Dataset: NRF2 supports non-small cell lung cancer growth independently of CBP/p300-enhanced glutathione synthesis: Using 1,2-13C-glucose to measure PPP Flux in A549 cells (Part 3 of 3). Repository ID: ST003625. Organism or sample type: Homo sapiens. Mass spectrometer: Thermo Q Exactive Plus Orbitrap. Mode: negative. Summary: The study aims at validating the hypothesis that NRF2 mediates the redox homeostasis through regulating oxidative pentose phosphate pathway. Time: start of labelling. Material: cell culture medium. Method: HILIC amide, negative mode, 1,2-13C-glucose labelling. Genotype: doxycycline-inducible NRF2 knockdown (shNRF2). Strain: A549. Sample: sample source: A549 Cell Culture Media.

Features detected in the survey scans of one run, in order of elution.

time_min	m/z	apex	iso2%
7.04	125.899	1.4e5	-
7.04	155.063	1.0e5	-
7.05	155.005	2.3e5	-
7.05	76.969	1.1e5	-
7.06	76.969	1.2e5	-
7.06	154.938	1.0e5	-
7.07	125.899	1.4e5	-
7.07	172.949	7.9e4	-
7.09	135.944	7.6e5	-
7.10	60.031	1.4e5	-
7.10	155.064	9.2e4	-
7.10	116.933	3.7e5	-
7.10	129.055	3.4e5	-
7.11	94.979	1.3e6	-
7.11	117.927	9.8e5	-
7.11	169.876	9.1e4	-
7.12	172.965	8.0e4	-
7.13	383.317	8.5e4	-
7.13	116.933	3.7e5	-
7.14	137.026	9.3e4	-
7.15	62.003	2.4e5	-
7.15	125.899	2.0e5	-
7.15	155.063	1.0e5	-
7.15	116.968	7.5e4	-
7.17	169.876	8.1e4	-
7.18	136.990	5.1e5	-
7.18	154.938	1.1e5	-
7.18	172.883	7.5e4	-
7.20	116.933	4.0e5	-
7.20	125.899	1.9e5	-
7.22	154.939	1.0e5	-
7.24	117.927	1.0e6	-
7.24	383.317	8.0e4	-
7.24	155.063	9.8e4	-
7.24	237.957	7.6e4	-
7.25	94.979	1.3e6	-
7.25	116.933	4.2e5	-
7.25	154.995	1.1e5	-
7.25	173.031	7.6e4	-
7.28	125.899	1.7e5	-
